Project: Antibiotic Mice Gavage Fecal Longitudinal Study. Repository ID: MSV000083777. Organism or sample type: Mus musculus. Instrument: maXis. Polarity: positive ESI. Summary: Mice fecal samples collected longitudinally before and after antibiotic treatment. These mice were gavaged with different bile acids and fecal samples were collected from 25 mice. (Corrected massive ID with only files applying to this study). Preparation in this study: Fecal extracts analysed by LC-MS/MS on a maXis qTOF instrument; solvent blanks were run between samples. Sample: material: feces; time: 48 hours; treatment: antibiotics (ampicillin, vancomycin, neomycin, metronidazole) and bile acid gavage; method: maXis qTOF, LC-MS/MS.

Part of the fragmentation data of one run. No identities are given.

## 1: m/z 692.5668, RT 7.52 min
107.0866 110
109.1010 73
117.0695 46
123.1155 79
135.1125 41
137.1310 80
149.1323 42
151.1144 38
155.1061 46
161.1337 40
163.1472 43
165.1258 38
181.1597 50
209.1561 44
223.1666 56
243.2095 126
244.2098 42
261.2207 263
262.2203 46
279.2307 999
280.2343 156
297.2385 185
298.2473 77
311.2573 240
329.2700 63
330.2649 40
348.2801 38
400.1884 39

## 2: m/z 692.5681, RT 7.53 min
105.0735 82
107.0862 58
109.1019 127
141.1287 50
147.0820 52
147.1155 65
151.1435 56
153.0867 51
155.1086 81
165.1287 82
187.1369 72
203.1334 53
210.1575 52
243.2117 72
261.2227 155
262.2361 56
275.2095 49
279.2326 999
280.2363 203
297.2512 228
298.2424 65
311.2536 119
313.2489 50
324.1310 47
329.2688 180
347.2591 99
349.2550 64
388.2248 49

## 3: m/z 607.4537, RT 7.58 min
95.0880 20
119.0866 31
137.1348 22
141.0253 18
147.1155 15
151.0767 65
152.1582 15
165.0905 673
166.0950 56
184.0709 21
185.0719 16
199.0236 21
199.1486 16
205.1184 17
237.2188 18
291.0932 15
293.2122 67
294.1738 16
294.2123 33
337.2362 628
338.2372 96
339.2497 21
365.2277 17
431.2986 15
431.3916 26
605.3637 16
605.4507 14
607.4584 999

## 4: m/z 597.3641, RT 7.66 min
111.0454 56
123.0438 999
129.0667 68
137.0610 95
147.0434 337
163.0822 88
165.0455 62
184.1231 64
187.0394 63
190.0542 64
201.0512 79
219.0623 119
280.1379 56
307.2268 62
311.2151 148
312.2320 91
361.3014 191
389.2532 74
389.3082 794
390.3092 366
391.3147 67
396.2415 56
403.3649 121
404.3571 150
421.3361 78
428.7788 68
456.3228 60
595.4555 300

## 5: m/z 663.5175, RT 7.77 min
109.1022 25
131.0476 24
163.1487 40
205.0842 27
224.1298 22
257.1090 27
277.2142 30
277.2337 30
309.1953 25
309.2366 316
310.2401 63
312.1564 23
319.2311 23
351.2460 21
355.2453 46
357.2405 21
367.2354 25
377.2646 999
378.2682 206
428.1053 26
449.3133 21
591.4133 22
615.3927 21
624.4279 21
661.2878 22
661.4509 74

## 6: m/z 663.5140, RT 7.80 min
107.0860 49
111.0040 37
133.0322 47
137.0909 42
157.1022 43
171.0958 45
175.0341 37
186.1176 42
201.1674 39
218.1056 39
236.9907 48
291.2223 48
293.1423 51
295.1795 45
307.1280 42
308.2168 44
309.2394 97
310.2376 64
326.2662 48
335.2116 44
377.2663 999
378.2672 253
379.2687 70
447.2243 44
455.2089 39
472.2905 44
608.3517 40
661.4588 43

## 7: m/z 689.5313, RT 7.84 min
331.2216 30
335.2569 221
336.2563 50
337.2798 22
377.2651 999
378.2704 221
379.2732 30

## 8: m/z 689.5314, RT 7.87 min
331.2267 28
332.2242 43
335.2572 206
336.2573 38
363.2581 21
377.2675 999
378.2714 196

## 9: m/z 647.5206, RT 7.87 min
166.0951 36
184.0697 23
199.0230 42
208.1097 20
297.2624 20
331.2239 81
332.2247 31
333.1525 21
335.1789 20
335.2571 999
336.2630 180
337.2327 22
353.2270 26
403.2878 23
453.3743 23
469.3540 30
471.3407 29
471.3832 137
472.3838 29
645.3856 40
645.4283 35

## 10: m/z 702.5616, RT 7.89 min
137.0597 83
147.0810 32
174.0657 33
184.0777 91
185.1311 35
229.2101 42
263.0930 32
264.1411 40
293.2476 34
296.9878 36
308.2909 46
309.2399 42
347.2245 34
347.2517 66
348.2863 999
349.2018 32
349.2868 256
350.2739 66
351.2528 35
352.2707 35
355.1292 34
373.1595 32
377.1275 35
377.2661 543
378.2672 117
379.2813 34
547.4224 34
699.5029 38

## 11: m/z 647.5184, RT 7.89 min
95.0863 21
96.0453 24
121.1025 23
132.0894 25
140.0676 21
159.1152 26
165.0914 29
199.0189 23
205.0786 25
218.1260 24
243.2079 25
249.2345 23
311.1517 21
319.0805 25
319.2238 22
331.2282 63
332.2274 69
333.2183 29
335.2558 999
336.2596 159
337.1502 25
337.2686 42
469.3549 40
471.3799 148
472.3838 96
473.3775 35
644.4824 26
645.4514 33

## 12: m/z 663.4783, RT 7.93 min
97.0301 43
101.0586 44
135.1175 46
146.9134 44
162.9040 43
175.0385 46
250.0469 51
277.2125 66
335.2621 70
337.2287 52
339.2079 40
348.2842 167
349.2361 181
350.2301 64
350.2735 38
351.2368 46
357.1899 38
425.2669 43
430.3022 43
478.2879 48
622.0284 89
661.4620 94
663.4829 999

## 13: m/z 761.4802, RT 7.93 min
133.0837 28
147.9994 34
149.1356 37
151.0765 31
177.1122 33
184.0755 245
227.1332 31
273.1418 28
286.0406 35
301.2133 31
364.2838 36
365.2654 29
377.2511 30
403.2876 31
404.2852 57
408.1511 31
453.2965 29
473.3042 33
480.2685 31
498.3610 28
579.4673 35
618.4287 31
664.4282 60
743.4658 28
757.4338 34
758.4462 44
759.4534 37
761.4826 999

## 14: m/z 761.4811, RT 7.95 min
89.0578 17
120.0806 13
136.0717 12
147.9684 12
167.0862 12
184.0738 107
263.0530 12
285.1261 15
317.1200 13
331.2199 14
349.2289 17
351.2100 12
373.2325 13
377.2600 22
398.2056 13
403.2776 25
404.2877 40
459.3659 12
471.3373 15
541.2272 12
618.4274 21
646.4209 24
664.3972 20
664.4277 35
665.4342 13
717.4545 36
718.4409 14
761.4799 999

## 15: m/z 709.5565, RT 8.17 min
87.0465 32
95.0513 32
116.0718 33
139.0309 26
145.1028 30
149.1243 27
158.0994 33
177.1086 31
184.0637 25
188.0603 39
283.2181 30
313.2701 33
335.2037 26
351.2473 29
353.1515 38
353.1947 52
353.2583 999
354.2692 236
355.1975 37
355.2620 30
356.2751 28
377.2583 50
379.2093 30
379.2770 674
380.2745 140
646.4149 30
684.3948 27

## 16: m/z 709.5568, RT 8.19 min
89.0549 50
103.0682 54
133.0899 42
135.1114 37
177.0463 58
223.9435 37
233.1110 52
277.2454 41
288.0810 41
305.2700 48
320.2079 49
351.2748 55
352.1896 38
353.2645 999
354.0967 41
354.2616 144
354.2941 129
355.2661 78
355.3196 41
379.2018 72
379.2817 731
379.3270 208
380.2806 233
380.3404 58
381.3069 41
606.5148 42
639.3807 40
707.4579 68

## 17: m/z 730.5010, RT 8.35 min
89.0590 36
103.0702 39
133.0861 47
151.1446 36
173.0741 31
221.1854 65
223.1647 31
271.1513 32
286.2707 32
304.2675 31
306.2782 755
307.2857 214
315.2613 33
355.2571 31
357.3157 33
369.3146 33
375.2370 51
377.2675 524
378.2641 111
379.2807 999
379.8876 32
380.2796 77
405.2576 31
453.3374 34
711.5142 32
727.4289 31

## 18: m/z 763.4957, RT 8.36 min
89.0599 45
103.0765 33
123.0778 41
125.0987 36
147.1036 38
147.1218 34
179.1464 37
184.0735 351
279.2435 34
285.1282 65
291.2063 35
325.2184 46
337.2615 40
379.2110 34
379.2831 62
380.2899 48
403.3044 46
405.2959 189
406.3012 52
407.2591 47
421.2849 39
455.2596 32
531.3418 32
536.4011 42
620.4468 36
666.4553 55
667.4445 34
763.4939 999

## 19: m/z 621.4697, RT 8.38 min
149.1344 24
187.1437 25
235.2152 21
279.1984 21
289.9390 32
290.9238 28
291.9387 24
307.2236 130
308.2233 62
331.9592 29
333.9539 21
337.2311 858
338.2311 132
339.2419 31
351.9544 35
352.9395 22
371.9614 23
393.9699 84
413.9763 46
415.9727 69
455.9808 81
457.9774 24
475.9878 55
477.9832 55
540.0042 298
541.0143 21
558.0125 90
621.4638 999

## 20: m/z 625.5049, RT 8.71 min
91.0517 67
95.0902 44
105.0717 47
145.1023 37
161.1267 42
163.1030 38
177.0562 50
178.1128 43
179.0406 41
243.2130 54
246.2010 39
266.8622 46
270.9964 46
277.2041 47
279.1938 41
279.2245 61
286.0959 50
331.9575 44
349.1196 49
351.9605 71
393.9580 39
415.9646 48
455.9933 50
456.9988 44
540.0062 127
558.0210 57
622.0297 999
623.0320 205

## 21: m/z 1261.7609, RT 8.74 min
117.0916 35
186.0691 28
204.0858 231
366.1417 999
367.1352 106
368.1381 78
572.5268 30
661.3685 27
915.7372 31
1059.6621 27

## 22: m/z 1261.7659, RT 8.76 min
186.0786 105
204.0872 197
205.0930 24
366.1392 999
367.0724 21
367.1446 160
368.1231 21
368.1607 45
369.1550 22
528.2180 44
572.5189 30

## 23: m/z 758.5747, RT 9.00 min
95.0887 63
127.0726 66
132.1007 59
133.0872 88
147.1029 75
167.1133 111
177.0475 52
184.0226 55
184.0743 999
185.0733 83
191.1313 104
231.2326 59
243.1130 59
261.2132 53
267.2188 68
279.2379 58
306.2742 88
354.2830 55
361.0160 64
426.2690 75
487.0686 54
756.3992 54

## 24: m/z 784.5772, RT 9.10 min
87.0426 65
101.0954 108
104.1005 65
127.0741 50
133.0866 52
147.1071 70
149.0992 50
175.1320 128
177.1151 164
178.9016 63
184.0715 999
185.0511 52
186.0812 57
191.1271 62
192.1237 59
204.1215 58
205.1435 101
233.1718 94
235.1506 61
263.1789 52
279.2327 66
286.8164 61
423.2686 56
426.3894 54
469.7115 53
540.4225 59
611.3339 67
625.4202 52

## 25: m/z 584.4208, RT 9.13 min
107.0837 51
121.0996 50
131.0867 51
135.0827 62
135.1175 83
143.0836 66
145.1010 117
147.0800 53
157.1018 105
159.1126 80
161.0932 65
165.0903 64
171.1171 114
175.1483 88
185.1301 94
187.1476 57
191.1485 80
199.1486 54
201.1635 73
203.1383 72
209.1317 82
221.1353 52
221.1528 52
223.1500 61
286.1339 61
299.1380 999
300.1443 201
504.3643 84

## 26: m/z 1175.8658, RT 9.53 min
104.0775 59
133.0896 50
201.1689 50
397.3874 423
398.3802 194
399.3825 48
599.3644 76
599.4312 999
600.3491 66
600.4309 414
601.4327 77

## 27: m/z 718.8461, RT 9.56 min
99.0822 156
115.0575 80
115.0762 83
117.0900 222
118.0951 72
157.1230 199
166.1022 75
173.1617 75
175.1326 999
177.1169 76
191.1312 80
215.1616 203
231.1616 98
233.1757 470
251.1848 74
273.1696 105
291.2174 198
389.2540 138
390.2560 138
407.3063 96
447.2898 133
465.3430 107
505.3385 259
545.3737 79
563.3762 115
599.4249 101
603.4177 88
621.4217 113

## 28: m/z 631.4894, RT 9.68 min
99.0833 29
109.1003 32
149.1306 38
164.9153 42
224.1206 29
225.0526 27
250.1624 28
301.2930 32
309.1768 28
321.2401 540
322.2415 125
333.2402 999
334.2439 108
335.2488 58
355.0628 38
357.0691 43
361.0107 28
423.3086 32
631.4831 115

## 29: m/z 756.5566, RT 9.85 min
124.1250 64
133.0812 63
147.0989 105
148.0915 60
158.9604 62
160.0789 52
175.1330 86
184.0744 486
192.1271 52
203.0492 53
205.0874 75
211.1498 52
231.1573 64
241.1990 58
273.2018 61
306.2823 203
321.1982 54
359.2189 62
391.2821 58
428.2491 54
486.3587 56
679.4699 74
756.5602 999

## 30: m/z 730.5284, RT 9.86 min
101.0986 74
108.0916 69
115.0751 101
117.0915 202
157.1241 112
175.1343 260
186.1295 49
221.1098 49
233.1738 273
234.1816 73
263.1866 43
272.2658 45
282.2787 74
291.2257 43
313.2054 44
331.2402 47
332.2450 48
384.2658 43
425.2488 54
463.3250 43
465.3303 56
554.5118 510
563.3736 73
572.4454 50
572.5228 999
573.5258 90
674.5234 43
730.5236 44

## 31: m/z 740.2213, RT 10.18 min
87.0432 250
115.0765 299
117.0903 618
157.1230 339
159.1355 173
166.1273 184
175.1303 971
176.1362 223
186.1233 407
197.1146 179
215.1468 368
233.1737 999
234.1818 147
267.1797 142
273.1851 193
291.2195 354
306.2776 401
389.2514 272
429.2854 142
447.2932 522
505.3373 331
563.3745 397
612.9177 153
621.4193 212
679.4579 185
680.4883 149
737.4958 321
738.5449 196

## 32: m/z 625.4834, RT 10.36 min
111.0891 49
129.0625 53
165.0898 51
176.1150 40
201.1673 42
205.1158 52
245.1104 42
263.1572 39
264.2326 37
272.9366 38
331.9515 38
347.2102 40
355.0645 38
392.9751 42
412.0128 62
450.0040 40
475.9915 59
477.9899 129
539.9966 189
540.9470 42
558.0090 44
559.0314 40
621.9201 67
622.0322 999
623.0306 426
625.4836 57

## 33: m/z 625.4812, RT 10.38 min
123.1138 36
181.1223 33
193.0853 32
231.1720 30
235.1621 34
239.0963 34
241.1920 34
250.9163 31
277.2189 32
282.2907 35
287.9470 52
292.2626 34
299.3193 39
312.9630 33
332.2339 63
388.2938 42
393.9733 59
477.9999 104
478.9711 39
479.0093 60
539.9554 37
539.9973 161
558.0020 46
559.0172 37
622.0314 999
623.0324 384
623.4665 39
625.4872 37

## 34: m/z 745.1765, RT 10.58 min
115.0756 229
117.0886 231
157.1054 198
157.1184 192
175.1319 269
186.1248 433
215.1447 468
233.1728 189
244.1665 326
247.8288 280
267.1795 308
273.1872 259
389.2500 423
409.2704 393
438.2850 394
447.2916 263
467.3082 349
467.8146 204
496.3310 246
496.8293 197
505.3365 308
525.8521 185
554.3705 191
563.3777 259
621.4220 193
679.4559 325
737.5013 416
745.1805 999

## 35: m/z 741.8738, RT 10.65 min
115.0769 165
117.0909 633
157.1033 337
157.1228 275
175.1322 332
186.1233 999
206.1412 274
215.1439 649
233.1727 415
244.1665 326
247.8306 236
267.1758 256
273.1863 453
302.2081 187
331.2359 175
380.2452 199
389.2501 486
409.2663 385
409.7729 225
438.2898 320
447.2919 319
467.3076 266
496.3275 206
505.3399 295
563.3752 319
621.4155 283
679.4575 236
737.5067 266

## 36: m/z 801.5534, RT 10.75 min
117.0880 76
157.0918 85
157.1264 82
159.1231 64
186.1214 69
189.1552 73
197.1175 120
226.9548 56
233.1743 102
291.2158 72
333.2064 57
340.3732 58
389.2491 76
409.2632 69
485.2440 67
505.3618 96
521.3020 231
599.5031 57
600.5156 64
623.4236 74
628.5042 75
634.4760 53
673.5539 72
737.4681 59
739.5534 64
740.5709 62
743.5511 72
801.5535 999

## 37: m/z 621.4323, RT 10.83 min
115.0748 779
117.0733 544
125.9942 894
148.9386 593
212.9912 520
250.9227 593
292.9203 772
331.2201 585
362.2306 503
393.9177 528
393.9789 950
411.2587 520
413.9786 739
415.9726 487
447.2796 536
448.2807 495
477.9998 577
540.0054 999

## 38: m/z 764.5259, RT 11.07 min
117.0919 308
158.1251 145
175.1318 181
186.1205 402
206.1392 199
215.1427 179
233.1729 290
244.1655 291
247.8301 306
267.1743 181
273.1775 190
302.2044 148
326.3785 637
327.3795 164
380.2438 150
389.2486 192
409.2667 302
438.2861 505
438.7870 161
439.2948 151
447.2923 144
467.3036 273
467.8148 178
496.3273 362
505.3267 174
554.3737 209
563.3742 156
764.5219 999

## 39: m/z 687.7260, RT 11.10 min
132.9883 51
176.0682 88
216.9230 111
218.9202 67
324.8984 61
326.3787 999
327.3776 217
328.3718 63
356.2150 54
387.0335 53
617.4472 65

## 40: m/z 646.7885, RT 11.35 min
81.0528 318
117.0898 829
157.1136 491
175.1262 497
186.1236 999
215.1514 437
226.9515 477
233.1745 726
235.1753 340
244.1605 829
267.1797 429
273.1870 480
302.2116 446
313.1972 758
380.2460 551
389.2508 480
409.2703 326
409.7656 840
447.2899 974
467.3136 372
467.8066 426
503.3162 315
505.3370 897
561.3479 321
563.3840 636
578.5289 349
579.5001 372
621.4233 684

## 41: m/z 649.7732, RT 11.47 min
186.1213 135
206.1400 48
226.9494 52
233.1688 66
273.1948 77
291.2159 76
313.2007 41
331.1932 45
342.2234 49
351.2317 43
351.7363 42
380.7385 44
389.2499 77
408.7633 50
409.2661 93
409.7602 56
438.2820 55
447.2913 141
448.2928 57
466.7918 45
487.3290 63
505.3306 130
506.3440 77
563.3865 61
621.4167 67
622.4165 52
647.5155 66
648.1042 999

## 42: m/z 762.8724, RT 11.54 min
117.0920 529
157.1025 361
175.1314 461
186.1230 958
215.1437 435
233.1743 774
244.1638 409
247.8271 626
273.1868 592
286.8590 346
302.2055 444
305.8673 487
313.1964 347
325.2173 454
380.2429 833
380.7379 364
389.2500 360
409.2674 593
438.2908 836
438.7846 360
447.2899 513
467.3090 999
496.3284 553
496.8254 460
525.3474 754
554.3697 421
621.4152 418
737.4940 400

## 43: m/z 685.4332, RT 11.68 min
171.0121 54
216.9205 58
226.9452 54
262.2395 59
326.3816 67
327.3809 61
617.5844 61
685.4288 999

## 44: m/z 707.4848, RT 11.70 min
90.9708 46
109.1041 31
158.9541 52
162.0495 35
175.0371 38
207.1786 32
263.2069 35
318.2468 31
325.2049 39
337.1518 40
337.2727 142
338.2805 49
439.8820 33
573.0210 40
607.3633 34
639.4236 92
639.4924 999
640.4946 564
641.5099 80
642.4856 35

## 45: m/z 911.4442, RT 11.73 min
158.9628 99
226.9509 999
247.1756 112
294.9370 117
352.9085 40
354.0774 47
430.9201 36
639.5029 129
640.4982 46
641.5187 36
685.4391 44

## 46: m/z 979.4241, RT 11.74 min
156.0255 62
158.9653 56
226.8960 60
226.9521 999
233.1756 79
294.9353 90
312.3656 61
319.2334 106
321.1313 55
362.9233 130
411.2129 50
451.9505 60
466.9682 50
639.5193 53

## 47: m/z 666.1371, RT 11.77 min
157.1231 245
175.1319 321
186.1250 999
215.1476 518
226.9557 211
233.1721 192
235.1553 217
244.1647 520
247.8250 185
273.1861 298
313.2002 209
331.2106 294
371.2397 223
380.2463 290
380.7352 199
389.2486 367
409.2679 422
409.7658 273
438.2872 249
438.7903 177
447.2915 469
467.3071 314
505.3321 375
506.3361 224
561.3575 205
563.3698 328
564.3931 261
621.4160 413

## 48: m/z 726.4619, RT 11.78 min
216.9199 32
252.9821 21
685.4321 999
686.4346 483
687.2831 21
687.4514 113
688.4551 27
704.4293 20
726.4572 29

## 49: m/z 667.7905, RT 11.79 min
117.0902 70
157.1021 41
157.1216 40
175.1310 45
186.1231 175
215.1461 68
228.8140 43
233.1772 46
244.1669 93
247.8285 81
267.1841 40
273.1866 85
273.6941 39
302.2054 40
371.2406 62
380.2491 76
389.2505 69
409.2686 75
409.7654 59
429.2840 57
438.2957 106
447.2904 85
467.3071 58
496.3329 57
505.3296 43
563.3810 84
621.4162 88
667.7920 999

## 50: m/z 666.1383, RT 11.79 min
117.0930 433
175.1353 614
186.1227 856
215.1474 685
226.9506 367
233.1739 989
244.1641 999
247.8280 360
273.1798 339
291.2218 475
302.2065 340
313.1958 380
331.2034 362
342.2193 640
380.2455 624
389.2460 667
409.2676 541
410.2721 312
438.7890 397
447.2877 846
467.3027 620
496.3269 620
505.3285 493
525.3514 357
545.3658 314
563.3733 352
607.3823 310
621.4202 415

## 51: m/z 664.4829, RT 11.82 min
117.0900 703
157.1050 503
157.1213 431
175.1306 386
186.1242 908
215.1441 944
233.1712 747
244.1664 307
273.1868 604
313.1991 555
331.2287 383
342.2220 267
371.2453 308
380.2409 359
389.2505 999
409.2721 697
438.2838 400
438.7837 256
439.2900 264
447.2933 935
448.2995 280
467.3080 289
467.8107 293
503.3228 380
505.3273 665
525.3538 273
563.3663 316
621.4149 658
